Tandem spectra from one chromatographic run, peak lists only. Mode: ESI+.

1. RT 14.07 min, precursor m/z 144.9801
strong (>30%): 144.980 121.964
medium (5-30%): 131.959 123.962
weak (<5%): 133.956 131.937 122.967 106.951 80.937

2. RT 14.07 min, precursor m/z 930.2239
strong (>30%): 930.221
medium (5-30%): 447.123 446.124 445.115 375.087 374.097 373.099 371.102 360.019 358.069 356.071 352.237 324.987 299.066 267.993 225.041 223.063 191.004

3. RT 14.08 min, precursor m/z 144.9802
strong (>30%): 144.980 121.965
medium (5-30%): 131.961 123.961
weak (<5%): 133.959 122.966 103.955

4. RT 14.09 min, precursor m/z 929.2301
strong (>30%): 929.222
medium (5-30%): 447.111 446.118 445.117 431.084 429.093 374.095 373.089 372.100 371.096 359.026 357.062 356.065 355.068 299.056 285.007 281.049 225.039

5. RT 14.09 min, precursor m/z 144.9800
strong (>30%): 121.964
medium (5-30%): 144.979 131.959
weak (<5%): 132.961 123.962 104.045 103.956

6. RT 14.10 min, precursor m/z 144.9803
strong (>30%): 144.979 121.964
medium (5-30%): 131.960 123.962
weak (<5%): 132.954 122.960 85.035

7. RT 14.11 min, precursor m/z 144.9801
strong (>30%): 121.964
medium (5-30%): 144.980 131.959 123.963
weak (<5%): 133.961 132.962

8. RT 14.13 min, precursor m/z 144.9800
strong (>30%): 144.980 121.964
medium (5-30%): 131.960 123.962
weak (<5%): 133.958 122.967 104.044 103.953

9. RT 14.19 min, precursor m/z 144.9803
strong (>30%): 144.980 121.964
medium (5-30%): 131.960 123.962
weak (<5%): 133.957 121.942

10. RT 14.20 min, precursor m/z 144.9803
strong (>30%): 121.964
medium (5-30%): 144.981 131.960 123.961
weak (<5%): 133.957 122.971

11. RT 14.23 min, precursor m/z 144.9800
strong (>30%): 144.980 121.964
medium (5-30%): 131.960 123.963
weak (<5%): 133.955 103.953

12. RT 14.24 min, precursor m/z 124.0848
strong (>30%): 124.085
medium (5-30%): 83.059

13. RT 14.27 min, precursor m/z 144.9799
strong (>30%): 121.964
medium (5-30%): 144.981 131.959 123.963
weak (<5%): 133.958 122.967 103.950

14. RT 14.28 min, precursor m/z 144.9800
strong (>30%): 121.964
medium (5-30%): 144.981 131.959 123.963
weak (<5%): 133.956 122.968 103.948

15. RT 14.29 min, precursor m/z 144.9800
strong (>30%): 144.979 121.964
medium (5-30%): 131.959 123.962
weak (<5%): 133.961 122.969 122.026 103.953

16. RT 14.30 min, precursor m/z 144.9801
strong (>30%): 121.964
medium (5-30%): 144.980 131.960 123.962
weak (<5%): 133.961 122.967 103.950

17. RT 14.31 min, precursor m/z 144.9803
strong (>30%): 144.980 121.964
medium (5-30%): 131.961 123.962
weak (<5%): 133.959 122.969

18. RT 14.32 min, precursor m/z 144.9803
strong (>30%): 144.980 121.964
medium (5-30%): 131.960 123.962
weak (<5%): 133.959 103.956

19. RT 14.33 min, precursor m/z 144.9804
strong (>30%): 144.980 121.964
medium (5-30%): 131.960 123.961
weak (<5%): 133.956

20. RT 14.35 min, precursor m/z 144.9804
strong (>30%): 144.980 121.964
medium (5-30%): 131.960 123.961
weak (<5%): 122.965

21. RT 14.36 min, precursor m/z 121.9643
strong (>30%): 121.964
weak (<5%): 80.936

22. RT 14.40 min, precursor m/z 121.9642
strong (>30%): 121.965
medium (5-30%): 122.069

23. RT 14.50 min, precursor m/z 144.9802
strong (>30%): 144.980 121.964
medium (5-30%): 131.959 123.962
weak (<5%): 133.958 103.955

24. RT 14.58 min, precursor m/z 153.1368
strong (>30%): 153.136
medium (5-30%): 135.088 111.068
weak (<5%): 123.071 110.044

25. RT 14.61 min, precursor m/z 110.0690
strong (>30%): 110.068
medium (5-30%): 93.027 88.005

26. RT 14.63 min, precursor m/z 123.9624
strong (>30%): 123.962
medium (5-30%): 116.969 115.965 101.946 84.060
weak (<5%): 121.968 110.996 83.055

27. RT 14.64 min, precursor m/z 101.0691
strong (>30%): 101.069 98.004
medium (5-30%): 97.010 93.998 90.986 89.001 88.006

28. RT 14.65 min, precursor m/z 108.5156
strong (>30%): 98.012
medium (5-30%): 103.015 98.949 97.955 97.008 96.008 91.962 89.000 88.003
weak (<5%): 80.938

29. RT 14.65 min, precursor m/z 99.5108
strong (>30%): 98.005 97.008 88.002
medium (5-30%): 89.001 79.995 78.996
weak (<5%): 96.009 93.000 92.936 84.993

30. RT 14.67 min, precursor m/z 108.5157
strong (>30%): 98.012
medium (5-30%): 98.950 97.008 96.008 89.005 88.004 87.001 82.021 80.936
weak (<5%): 98.935 89.930

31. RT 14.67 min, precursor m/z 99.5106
strong (>30%): 98.005 97.008 88.003
medium (5-30%): 89.000 78.997
weak (<5%): 96.986 89.950 79.988

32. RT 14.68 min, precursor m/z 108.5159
strong (>30%): 96.010 87.002 77.995
medium (5-30%): 99.945 98.008 95.987 95.011 94.010 90.945 86.051 86.007 80.925

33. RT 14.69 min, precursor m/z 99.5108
strong (>30%): 98.005 97.008 88.002
medium (5-30%): 96.005 89.004 88.021 87.004 79.993 78.997
weak (<5%): 90.943 82.995 77.997

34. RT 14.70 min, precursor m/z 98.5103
strong (>30%): 97.008 96.007 88.003 87.003
medium (5-30%): 88.021 86.005
weak (<5%): 95.980 95.010 79.016 77.992

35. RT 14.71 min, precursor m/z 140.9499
strong (>30%): 140.949
medium (5-30%): 136.948 134.995 132.954 129.944 116.984 113.960 98.974 90.943
weak (<5%): 131.970 126.972 119.951 118.007 116.966 101.965 96.969 95.968 95.059

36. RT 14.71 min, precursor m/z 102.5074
strong (>30%): 97.027 88.021 79.016
medium (5-30%): 100.004 99.004 91.999 89.022 81.015 78.980
weak (<5%): 90.984

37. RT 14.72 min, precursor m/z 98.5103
strong (>30%): 96.007 87.002
medium (5-30%): 97.008 88.001 77.997
weak (<5%): 95.012 90.986 90.948 89.953 88.073 86.008 83.995 82.995

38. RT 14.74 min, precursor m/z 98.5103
strong (>30%): 96.008 87.003
medium (5-30%): 97.008 77.998
weak (<5%): 95.010 90.945 90.000 89.961 88.022 88.001 87.085 87.043 86.004 82.991 78.998

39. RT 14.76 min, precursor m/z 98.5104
strong (>30%): 96.008 87.002
medium (5-30%): 97.009 88.023 88.003 77.996
weak (<5%): 90.989 90.946 89.000 86.005 82.994 79.994 79.000 76.999

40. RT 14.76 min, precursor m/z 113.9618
strong (>30%): 113.962 90.946
medium (5-30%): 108.957 100.942 99.003 91.000
weak (<5%): 109.957 105.938 103.008 100.005 99.023 97.007 92.949 91.999 89.988 89.963 89.950 74.937

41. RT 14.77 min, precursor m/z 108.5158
strong (>30%): 96.007 87.003
medium (5-30%): 106.033 95.010 88.021 86.005 77.998
weak (<5%): 105.015 99.947 99.934 98.011 97.991 97.025 93.053 85.046

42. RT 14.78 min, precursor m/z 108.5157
strong (>30%): 87.002
medium (5-30%): 106.030 99.010 96.007 95.010 92.128 86.006 85.005
weak (<5%): 99.948 98.014 90.945 88.021 87.943

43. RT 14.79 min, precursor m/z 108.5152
strong (>30%): 97.027 96.008 87.003
medium (5-30%): 106.029 105.013 100.940 98.012 86.008 82.998 77.997 76.998
weak (<5%): 99.011 98.942 95.011 94.008 90.955 88.023 88.001

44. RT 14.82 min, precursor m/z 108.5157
strong (>30%): 97.026 96.008 87.002
medium (5-30%): 106.966 106.036 99.950 98.939 96.994 96.112 89.935 86.004 85.047 84.010
weak (<5%): 88.948

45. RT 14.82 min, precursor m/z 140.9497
strong (>30%): 140.949
medium (5-30%): 134.996 131.973 128.949 125.960 121.968 118.940 116.982 115.981 113.961 112.955 109.025 108.957 106.938 98.972 97.964 96.971 90.949

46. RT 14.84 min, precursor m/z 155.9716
strong (>30%): 155.972 150.967 132.956 131.971 113.959
medium (5-30%): 152.967 151.964 148.965 144.000 142.932 141.959 134.995 129.997 119.949 115.997 111.980 100.943 98.974

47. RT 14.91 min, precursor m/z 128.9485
strong (>30%): 128.948
medium (5-30%): 126.017 124.985 119.013 118.942 117.141 117.013 115.006 106.032 103.945 98.947 90.945 89.962 88.984 88.966

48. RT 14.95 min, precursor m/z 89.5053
strong (>30%): 87.002
medium (5-30%): 88.002 86.005 77.997
weak (<5%): 82.995

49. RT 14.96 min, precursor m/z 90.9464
strong (>30%): 90.947 87.003
medium (5-30%): 88.005 81.960 78.997 77.997

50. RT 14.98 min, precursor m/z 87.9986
strong (>30%): 77.996

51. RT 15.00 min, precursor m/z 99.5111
strong (>30%): 96.007 87.002
medium (5-30%): 98.003 97.007 90.946 89.001 88.003 86.005 82.995 81.937 79.995 77.997
weak (<5%): 92.947 87.096 84.946 78.995 77.000 74.936

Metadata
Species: Citrus sinensis
Instrument: maXis 4G
Preparation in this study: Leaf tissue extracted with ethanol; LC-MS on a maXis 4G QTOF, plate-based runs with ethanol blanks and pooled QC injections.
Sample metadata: extract: ethanol; material: leaf; strain: Valencia orange
Study: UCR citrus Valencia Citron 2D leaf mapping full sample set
